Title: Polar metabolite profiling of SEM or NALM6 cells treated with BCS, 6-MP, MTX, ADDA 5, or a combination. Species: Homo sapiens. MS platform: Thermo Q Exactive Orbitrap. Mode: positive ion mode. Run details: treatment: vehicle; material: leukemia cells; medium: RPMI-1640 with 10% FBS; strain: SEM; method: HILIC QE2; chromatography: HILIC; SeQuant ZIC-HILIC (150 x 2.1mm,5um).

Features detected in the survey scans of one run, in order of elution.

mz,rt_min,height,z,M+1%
134.045,9.49,4.9e5,-,-
258.060,9.49,4.8e5,-,-
296.097,9.49,4.0e5,-,-
218.066,9.49,3.9e5,-,-
415.082,9.49,3.9e5,-,-
361.085,9.49,3.9e5,-,-
127.039,9.49,3.9e5,-,-
433.108,9.49,3.9e5,-,-
177.087,9.49,3.8e5,-,-
363.052,9.49,3.7e5,-,-
164.055,9.49,3.2e5,-,-
222.097,9.49,2.8e5,-,-
384.089,9.49,2.8e5,-,-
274.103,9.49,2.7e5,-,-
305.049,9.49,2.6e5,-,-
323.108,9.49,2.5e5,-,-
200.055,9.49,2.5e5,-,-
216.050,9.49,2.5e5,-,-
302.097,9.49,2.3e5,-,-
391.048,9.49,2.3e5,-,-
187.024,9.49,2.2e5,-,-
233.026,9.49,2.1e5,-,-
377.118,9.49,2.1e5,-,-
366.102,9.49,2.1e5,-,-
298.053,9.49,2.1e5,-,-
223.092,9.49,2.0e5,-,-
201.087,9.49,2.0e5,-,-
365.118,9.49,1.9e5,-,-
143.034,9.49,1.8e5,-,-
287.037,9.49,1.8e5,-,-
308.076,9.49,1.8e5,-,-
360.092,9.49,1.7e5,-,-
280.102,9.49,1.7e5,-,-
317.048,9.49,1.7e5,-,-
178.123,9.49,1.6e5,-,-
113.035,9.49,1.5e5,-,-
317.097,9.49,1.5e5,-,-
540.044,9.49,1.5e5,-,-
124.039,9.49,1.5e5,-,-
145.061,9.49,1.5e5,-,-
252.071,9.49,1.4e5,-,-
227.102,9.49,1.3e5,-,-
271.092,9.49,1.3e5,-,-
100.039,9.49,1.2e5,-,-
291.068,9.49,1.2e5,-,-
243.061,9.49,1.2e5,-,-
391.097,9.51,1.1e6,-,-
203.114,9.51,3.7e5,-,-
101.060,9.51,3.1e5,-,-
261.071,9.51,2.6e5,-,-
100.076,9.51,2.4e5,-,-
216.087,9.51,2.2e5,-,-
315.081,9.51,1.9e5,-,-
285.069,9.51,1.9e5,-,-
405.113,9.51,1.8e5,-,-
190.082,9.51,1.4e5,-,-
182.045,9.51,1.4e5,-,-
209.044,9.51,1.3e5,-,-
338.341,9.51,1.3e5,-,-
508.110,9.54,7.2e5,-,-
122.071,9.54,1.5e5,-,-
355.067,9.56,9.5e5,-,-
232.092,9.56,3.7e5,-,-
509.160,9.56,2.2e5,-,-
369.053,9.56,1.9e5,-,-
358.072,9.56,1.8e5,-,-
329.004,9.56,1.4e5,-,-
330.081,9.56,1.3e5,-,-
136.064,9.58,1.2e6,-,-
338.119,9.58,7.6e5,-,-
265.111,9.58,3.8e5,-,-
241.081,9.58,1.7e5,-,-
346.062,9.58,1.6e5,-,-
85.028,9.61,5.5e5,-,-
198.051,9.61,5.4e5,-,-
317.082,9.61,3.3e5,-,-
126.055,9.61,2.8e5,-,-
150.076,9.61,1.5e5,-,-
149.058,9.63,1.2e6,-,-
131.034,9.63,1.1e6,-,-
98.984,9.63,9.1e5,-,-
96.044,9.63,9.1e5,-,-
295.113,9.63,4.4e5,-,-
158.096,9.63,3.7e5,-,-
538.134,9.63,2.7e5,-,-
89.055,9.63,2.6e5,-,-
119.090,9.63,2.0e5,-,-
663.452,9.63,2.0e5,-,-
170.096,9.63,1.9e5,-,-
368.091,9.63,1.9e5,-,-
240.108,9.63,1.8e5,-,-
285.094,9.63,1.5e5,-,-
370.145,9.63,1.3e5,-,-
76.039,9.66,7.6e5,-,-
604.060,9.66,4.3e5,-,-
71.072,9.66,3.1e5,-,-
107.065,9.66,2.0e5,-,-
558.165,9.66,1.3e5,-,-
75.031,9.66,1.2e5,-,-
216.063,9.68,8.1e5,-,-
